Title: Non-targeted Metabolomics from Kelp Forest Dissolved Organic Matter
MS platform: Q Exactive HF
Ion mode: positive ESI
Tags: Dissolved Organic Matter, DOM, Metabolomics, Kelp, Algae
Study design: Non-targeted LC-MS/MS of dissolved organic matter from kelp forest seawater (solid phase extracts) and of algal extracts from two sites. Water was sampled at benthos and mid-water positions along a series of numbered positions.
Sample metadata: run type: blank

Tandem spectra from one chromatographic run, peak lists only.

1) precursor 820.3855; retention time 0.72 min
- >20%: 74.0970, 227.1117, 229.1103
- 5-20%: 217.1656, 183.1626, 217.1400, 303.3482, 303.3147, 653.7736
- <5%: 124.9963, 58.9904

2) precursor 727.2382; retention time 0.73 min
- >20%: 74.0970, 229.1095
- 5-20%: 227.1114
- <5%: 543.8655, 519.2657, 181.0453, 97.8593, 166.1277

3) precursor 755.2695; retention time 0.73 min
- >20%: 74.0970
- 5-20%: 229.1096, 227.1118
- <5%: 303.3139, 147.1860

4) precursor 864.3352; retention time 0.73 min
- >20%: 74.0971, 227.1118, 229.1106
- 5-20%: 303.3229
- <5%: 183.1608, 605.5969, 738.2064, 368.1899

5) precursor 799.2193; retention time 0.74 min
- >20%: 74.0970
- 5-20%: 227.1117, 229.1093
- <5%: 303.3369, 57.0705, 530.7726

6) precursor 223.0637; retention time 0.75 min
- >20%: 178.9711, 223.0623, 166.9949, 192.9640, 181.0108
- 5-20%: 182.9902, 91.0576, 113.9640, 209.0424, 209.0116, 159.9686

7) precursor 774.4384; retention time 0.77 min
- >20%: 74.0970, 227.1116, 183.1626, 218.2105
- 5-20%: 229.1106, 147.1859, 616.5054, 540.7726, 249.7849
- <5%: 153.0836, 186.9586

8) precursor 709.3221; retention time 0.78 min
- >20%: 74.0970, 227.1123
- 5-20%: 229.1093, 183.1632
- <5%: 147.1855, 465.6960, 233.8651, 136.1560, 156.1425, 91.8605, 55.8964, 66.0612

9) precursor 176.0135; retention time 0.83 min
- >20%: 125.0027, 106.9923
- 5-20%: 97.0080, 158.0031, 176.0135, 171.0261, 78.9977, 153.0338, 148.0185
- <5%: 130.0084, 120.0444, 129.9865, 135.0234, 158.0400

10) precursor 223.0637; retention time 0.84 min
- >20%: 178.9709, 192.9641, 223.0624, 208.9588, 166.9946, 73.0473
- 5-20%: 182.9905, 207.0333, 181.0101, 91.0581, 209.0410, 178.9463, 194.9649, 198.9352

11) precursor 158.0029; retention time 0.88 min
- >20%: 125.0027, 106.9923, 97.0080
- 5-20%: 78.9976
- <5%: 148.0186, 153.0338, 63.0028

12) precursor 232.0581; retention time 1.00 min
- >20%: 166.9951, 182.9901, 209.0419, 208.9589, 173.0057
- 5-20%: 181.0107, 168.9745, 154.9947, 174.1277, 232.0586, 178.9487
- <5%: 190.0115

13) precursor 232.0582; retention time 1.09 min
- >20%: 166.9951, 182.9902, 209.0420, 173.0057
- 5-20%: 181.0111, 208.9580, 174.1279, 232.0570, 168.9743, 154.9953, 190.0120
- <5%: 136.9868, 162.8148

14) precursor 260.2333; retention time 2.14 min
- >20%: 74.0970, 170.1170
- 5-20%: 194.9412, 187.1435, 212.9523, 57.0706, 224.2523, 218.9758, 78.9878

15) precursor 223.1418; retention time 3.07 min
- >20%: 223.1418
- 5-20%: 176.9810, 86.8894

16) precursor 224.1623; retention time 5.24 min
- >20%: 224.1621, 216.9144, 155.9745, 177.9560
- 5-20%: 200.9726, 216.8888, 156.9831, 100.0497

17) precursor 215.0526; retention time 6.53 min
- >20%: 198.0497, 215.0527
- 5-20%: 74.0969, 159.9685, 90.9481, 113.9638, 118.9427, 74.9534, 136.9533, 55.9349, 72.9377
- <5%: 141.9588, 59.9062

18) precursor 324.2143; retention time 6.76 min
- >20%: 324.2143, 306.1169
- 5-20%: 301.1519, 96.9474, 80.9231

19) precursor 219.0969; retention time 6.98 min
- >20%: 219.0969
- 5-20%: 172.9929, 177.0913, 137.0598, 195.9429, 196.0093, 203.1437, 81.0702, 86.0567

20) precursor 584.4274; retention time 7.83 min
- >20%: 182.1539, 199.1808, 216.8980
- 5-20%: 196.1696, 303.3279, 200.1646, 397.3023, 333.2512
- <5%: 181.1704, 168.1366, 213.1961, 379.2889, 269.7516

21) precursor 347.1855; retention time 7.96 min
- >20%: 315.1587, 187.0753, 219.1015, 347.1832
- 5-20%: 186.1037, 269.1524, 222.0293, 222.0072, 199.0748, 329.1763, 258.1437, 74.0970, 62.9841, 65.9121

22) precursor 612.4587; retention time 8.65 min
- >20%: 210.1854, 227.2111, 218.8640
- 5-20%: 196.1696, 213.1947, 209.2017, 53.9643, 303.3221, 548.8354, 379.2953, 168.1382, 92.8696
- <5%: 176.2068

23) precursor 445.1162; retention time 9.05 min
- >20%: 445.1163
- 5-20%: 74.0971, 430.0945, 415.0683, 429.0834, 222.9612
- <5%: 197.8726, 204.9963, 209.8146, 74.1012

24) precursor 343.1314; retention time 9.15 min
- >20%: 343.1313, 216.8723
- 5-20%: 95.0164, 303.3383, 117.0359, 320.2635, 81.0702, 148.8605, 60.9284, 88.9384

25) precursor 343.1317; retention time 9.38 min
- >20%: 343.1318, 74.0971, 218.0412
- 5-20%: 95.0162, 325.2583, 77.0058, 95.0854

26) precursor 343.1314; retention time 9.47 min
- >20%: 343.1315
- 5-20%: 218.0535, 74.0970
- <5%: 95.0162, 303.3339, 278.7386, 260.9489, 198.9740, 57.0704, 77.0056, 95.9435, 168.8222, 222.0007

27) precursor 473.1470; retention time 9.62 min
- >20%: 473.1470, 409.1721
- 5-20%: 218.1504, 417.0836, 205.0238, 74.0970
- <5%: 303.3166, 458.1266, 415.4841

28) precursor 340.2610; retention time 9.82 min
- >20%: 74.0971, 98.9846
- 5-20%: 57.0706
- <5%: 219.8672, 219.8908, 155.0471, 188.0889, 89.9160, 89.0603, 198.0974, 199.8451, 53.0262

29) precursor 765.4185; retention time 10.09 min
- >20%: 765.4178, 74.0970
- 5-20%: 218.2675, 57.0706
- <5%: 111.0419, 612.5059, 303.3178, 419.2222, 171.0630, 85.0444, 685.9669, 467.7227, 114.1071, 55.0487

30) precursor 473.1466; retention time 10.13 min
- >20%: 409.1749, 473.1460
- 5-20%: 74.0970
- <5%: 220.1352, 57.0705, 89.0603, 156.8224

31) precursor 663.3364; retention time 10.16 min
- >20%: 663.3311, 543.3858
- <5%: 218.0772, 239.0862, 142.9385, 543.2946, 165.8278, 309.1268, 463.2483, 237.0748, 456.2466, 79.0330, 209.2155, 85.0648

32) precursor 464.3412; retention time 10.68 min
- >20%: 74.0970, 216.8443
- 5-20%: 216.8178, 357.1479, 57.0706, 208.1289, 303.3173, 303.3492, 157.8657
- <5%: 111.8896, 129.9352, 434.4702, 66.9103

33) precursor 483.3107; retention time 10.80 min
- >20%: 277.1435, 483.3098
- 5-20%: 249.1487, 57.0706, 427.2483, 219.1747, 451.2845
- <5%: 395.2221, 247.1326, 245.1170, 217.1222, 89.0602, 339.1581, 189.1268

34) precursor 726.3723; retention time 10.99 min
- >20%: 74.0970, 216.8433
- 5-20%: 57.0706, 303.3154
- <5%: 147.8795, 527.8297

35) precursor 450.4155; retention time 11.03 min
- >20%: 74.0971
- 5-20%: 216.8012, 57.0706, 303.3352, 143.1065
- <5%: 89.0600, 176.7946

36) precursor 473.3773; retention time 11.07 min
- >20%: 74.0970
- 5-20%: 303.3250, 57.0706
- <5%: 75.1001

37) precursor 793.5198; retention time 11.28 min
- >20%: 335.1656, 74.0971, 216.8842
- 5-20%: 376.1918, 303.3295, 216.9092, 219.1751, 366.6731
- <5%: 646.2722, 638.4101, 331.7450, 473.9440, 59.0894

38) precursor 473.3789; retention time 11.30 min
- >20%: 74.0971
- 5-20%: 303.3469, 303.3141, 57.0706, 378.1464
- <5%: 340.2755, 80.9015, 226.0067

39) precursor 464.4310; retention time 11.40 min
- >20%: 74.0971
- 5-20%: 57.0706, 89.0601, 303.3189

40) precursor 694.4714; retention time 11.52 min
- >20%: 74.0970
- 5-20%: 59.0498, 57.0706, 676.4116
- <5%: 154.8386, 87.0027, 87.0442

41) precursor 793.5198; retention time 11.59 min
- >20%: 335.1652, 74.0970
- 5-20%: 376.1917
- <5%: 303.3275, 96.0789, 353.1771, 57.0706

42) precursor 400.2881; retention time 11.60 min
- >20%: 74.0970, 217.4926
- 5-20%: 57.0705, 303.3419
- <5%: 99.6205, 70.4836, 172.2399, 55.2691

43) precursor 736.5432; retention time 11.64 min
- >20%: 74.0971
- 5-20%: 57.0706, 495.2664
- <5%: 439.2042, 383.1391, 551.3238, 327.0771, 391.4601, 190.0424

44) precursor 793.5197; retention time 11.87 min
- >20%: 335.1651, 74.0971
- 5-20%: 376.1919
- <5%: 57.0706, 96.0786, 353.1750, 85.0767, 196.1706, 168.1389

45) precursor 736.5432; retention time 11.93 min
- >20%: 74.0970
- 5-20%: 495.2663, 57.0706, 357.1479, 551.3297
- <5%: 216.8844, 439.2034, 216.8577, 607.3895, 383.1425

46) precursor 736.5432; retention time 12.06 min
- >20%: 74.0970, 357.1470
- 5-20%: 57.0706, 495.2631, 551.3257, 439.2012
- <5%: 303.3405, 383.1394, 607.3931, 358.1523, 120.0200, 64.9779, 295.3488, 55.8965

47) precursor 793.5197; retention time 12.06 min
- >20%: 335.1657, 74.0970
- 5-20%: 376.1915, 470.8115, 59.9106, 602.5984
- <5%: 363.0622, 72.0642

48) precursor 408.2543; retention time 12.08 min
- >20%: 74.0970, 335.1640
- 5-20%: 303.3284, 57.0706
- <5%: 178.0498, 64.9334

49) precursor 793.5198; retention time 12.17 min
- >20%: 335.1649, 74.0970
- 5-20%: 376.1904, 722.3465
- <5%: 393.9792, 365.7493, 91.9880

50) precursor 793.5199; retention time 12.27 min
- >20%: 335.1646, 74.0971
- 5-20%: 376.1903, 587.6613
- <5%: 57.0704, 171.1492, 149.1336

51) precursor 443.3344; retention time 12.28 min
- >20%: 443.3358
- 5-20%: 185.0297, 303.3233
- <5%: 171.0146

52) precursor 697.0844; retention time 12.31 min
- >20%: 357.1476, 425.1360
- 5-20%: 216.9690, 90.9771, 216.9949, 303.3339
- <5%: 74.0970, 688.9797, 381.8202, 265.0813, 443.4247

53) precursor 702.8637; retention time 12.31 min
- >20%: 226.9517, 90.9771, 158.9644
- 5-20%: 74.0972, 64.9782, 89.0601, 190.9093, 292.3102, 131.1469

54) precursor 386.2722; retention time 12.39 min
- >20%: 74.0970
- 5-20%: 57.0706
- <5%: 346.2748

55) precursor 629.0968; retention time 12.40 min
- >20%: 357.1469
- 5-20%: 218.1312, 90.9769, 425.1339, 74.0971
- <5%: 158.9644, 398.1737, 390.3906, 70.9945, 173.9428, 51.9309, 64.9782, 466.8242, 61.0177

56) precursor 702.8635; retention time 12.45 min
- >20%: 226.9515, 90.9771, 158.9642
- 5-20%: 303.3235, 74.0971, 294.9416, 362.9286
- <5%: 94.9618, 539.1443, 281.8332, 52.9951

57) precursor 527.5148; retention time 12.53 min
- >20%: 74.0970
- 5-20%: 57.0705, 89.0600, 327.7909

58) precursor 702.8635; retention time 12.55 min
- >20%: 226.9516, 90.9772, 158.9643
- 5-20%: 74.0971
- <5%: 89.0603, 362.9277, 210.0655, 147.1902

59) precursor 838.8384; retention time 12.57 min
- >20%: 226.9515, 90.9772, 158.9641
- 5-20%: 362.9254, 74.0969, 294.9376
- <5%: 294.9730, 191.2318, 95.9863, 129.8525, 112.0363

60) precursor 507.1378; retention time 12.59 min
- >20%: 371.1626
- 5-20%: 74.0971
- <5%: 412.1919, 303.3461

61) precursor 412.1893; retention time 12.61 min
- >20%: 371.1623
- 5-20%: 129.9877, 303.3439, 62.9825, 397.2634, 412.1891
- <5%: 86.1048

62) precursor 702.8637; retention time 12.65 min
- >20%: 226.9516, 90.9772, 158.9642
- 5-20%: 218.2325, 362.9271, 226.9760
- <5%: 89.0598, 303.3391, 74.0972, 186.1848, 64.9782, 344.2357, 126.8937, 61.0104

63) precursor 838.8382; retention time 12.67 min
- >20%: 226.9516, 158.9641, 90.9771, 362.9283
- 5-20%: 74.0969
- <5%: 699.1349, 278.0075

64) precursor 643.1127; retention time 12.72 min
- >20%: 371.1628
- 5-20%: 90.9772, 439.1492
- <5%: 303.3396, 74.0971, 412.1895, 158.9640

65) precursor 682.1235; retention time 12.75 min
- >20%: 371.1627
- 5-20%: 129.9876, 217.8286, 439.1512, 74.0971
- <5%: 62.9824, 478.1612, 90.9771, 303.3293, 411.1555, 158.9644, 109.1456, 354.9926, 76.9013

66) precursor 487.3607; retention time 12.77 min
- >20%: 487.3612, 216.8248
- 5-20%: 74.0971, 303.3263
- <5%: 110.9677, 207.0834, 105.1376

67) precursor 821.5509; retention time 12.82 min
- >20%: 349.1809, 74.0971
- 5-20%: 390.2072
- <5%: 303.3300, 367.1947, 581.5489, 173.1963, 124.8787, 199.1637

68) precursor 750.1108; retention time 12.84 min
- >20%: 371.1625
- 5-20%: 439.1501, 478.1601, 129.9878, 74.0969
- <5%: 412.1909, 411.1526, 90.9770, 432.0113, 362.4033, 167.0344, 134.9430

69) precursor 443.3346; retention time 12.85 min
- >20%: 443.3355
- 5-20%: 217.0390, 217.0124, 303.3396
- <5%: 74.0969, 162.0087, 131.9490

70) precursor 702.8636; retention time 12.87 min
- >20%: 226.9518, 90.9771, 158.9642
- 5-20%: 74.0972, 568.9398
- <5%: 278.2948, 185.1987, 324.1526, 295.8071, 279.0999, 84.0861

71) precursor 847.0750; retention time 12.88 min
- >20%: 371.1628, 439.1499
- 5-20%: 507.1383, 90.9771, 74.0969, 226.9515, 371.1125, 412.1899
- <5%: 158.9642, 148.8738

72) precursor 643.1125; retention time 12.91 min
- >20%: 371.1627
- 5-20%: 90.9772, 439.1489
- <5%: 412.1891, 158.9642

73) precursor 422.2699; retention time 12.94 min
- >20%: 74.0971, 349.1840, 216.7509
- 5-20%: 216.7779, 57.0706, 303.3372, 390.2045, 96.0789
- <5%: 91.0393, 56.0800, 255.0603

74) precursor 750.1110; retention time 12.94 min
- >20%: 371.1628
- 5-20%: 439.1516, 478.1609, 129.9878, 303.3084
- <5%: 90.9771, 62.9821, 371.2164, 412.1875, 74.0970, 406.7003, 215.1671

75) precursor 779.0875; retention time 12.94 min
- >20%: 371.1628, 439.1502
- 5-20%: 90.9772
- <5%: 303.3167, 507.1362, 158.9645, 412.1889, 226.9505, 615.4069

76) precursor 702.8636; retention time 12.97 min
- >20%: 226.9517, 90.9772, 158.9643
- <5%: 362.9255, 620.8058, 303.3270, 639.9324, 683.0427, 524.8759

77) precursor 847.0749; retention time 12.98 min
- >20%: 371.1628, 439.1490
- 5-20%: 507.1355, 74.0971, 90.9772, 412.1893
- <5%: 158.9647, 378.8064, 323.0092, 751.2773, 60.8859

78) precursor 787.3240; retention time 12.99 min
- >20%: 371.1627
- 5-20%: 719.3317, 412.1895
- <5%: 434.3464, 550.9283, 320.9665, 398.4119, 181.8859

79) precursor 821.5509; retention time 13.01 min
- >20%: 349.1808, 74.0970, 390.2076
- 5-20%: 371.1611
- <5%: 64.9780, 367.1889, 346.9543

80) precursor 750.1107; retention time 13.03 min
- >20%: 371.1628, 439.1511
- 5-20%: 129.9878, 478.1585, 90.9769
- <5%: 303.3242, 412.1874, 397.0202, 505.8555

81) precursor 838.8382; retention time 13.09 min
- >20%: 226.9514, 90.9772, 158.9640
- 5-20%: 362.9249, 74.0970, 371.1588
- <5%: 430.9135, 237.1570, 459.2811, 89.8789, 271.7556, 307.7585, 161.8117, 70.0810

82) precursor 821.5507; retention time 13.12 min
- >20%: 349.1806, 74.0970
- 5-20%: 390.2065, 303.3290, 520.4964, 371.1626, 96.0313, 66.0568
- <5%: 407.8910, 184.9416

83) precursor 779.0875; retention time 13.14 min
- >20%: 371.1628, 439.1507
- 5-20%: 216.7619, 90.9773, 507.1397
- <5%: 303.3349, 226.9520, 412.1918, 158.9644, 371.2419, 352.9985, 315.8746, 81.9089

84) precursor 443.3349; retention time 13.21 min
- >20%: 443.3368
- 5-20%: 74.0969
- <5%: 303.3196, 328.2250, 64.9781

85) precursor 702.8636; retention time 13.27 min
- >20%: 226.9514, 90.9771, 158.9641
- 5-20%: 218.7705
- <5%: 362.9257, 218.7949, 303.3185, 371.1618, 226.9300, 438.9072, 236.1673

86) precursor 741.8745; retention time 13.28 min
- >20%: 265.9625, 129.9877, 226.9512, 90.9772, 158.9642, 197.9751
- 5-20%: 371.1627, 62.9823, 510.5148, 360.7797, 511.3043, 386.7880, 88.9738, 78.9802

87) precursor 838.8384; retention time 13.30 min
- >20%: 226.9516, 158.9644, 90.9771
- 5-20%: 362.9265, 218.2447, 430.9149, 294.9379
- <5%: 74.0971, 303.3385, 685.3461, 417.9698, 203.7913, 138.1266, 175.1723

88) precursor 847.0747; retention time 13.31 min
- >20%: 371.1629, 439.1505
- 5-20%: 507.1378, 90.9772, 74.0969, 226.9517, 158.9635, 412.1891, 371.2154
- <5%: 432.8300, 313.9914, 214.2020, 131.0072

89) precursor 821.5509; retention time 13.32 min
- >20%: 349.1808, 74.0970
- 5-20%: 390.2087, 74.9874, 98.8813

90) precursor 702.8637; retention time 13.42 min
- >20%: 226.9516, 90.9772, 158.9643
- <5%: 362.9250, 224.9737, 69.8947, 294.9399

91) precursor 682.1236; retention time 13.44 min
- >20%: 371.1624
- 5-20%: 129.9877, 439.1498, 478.1642, 74.0972, 412.1887
- <5%: 90.9770, 62.9824, 342.1193, 410.1035, 158.9651, 632.6370, 593.7696, 501.6530
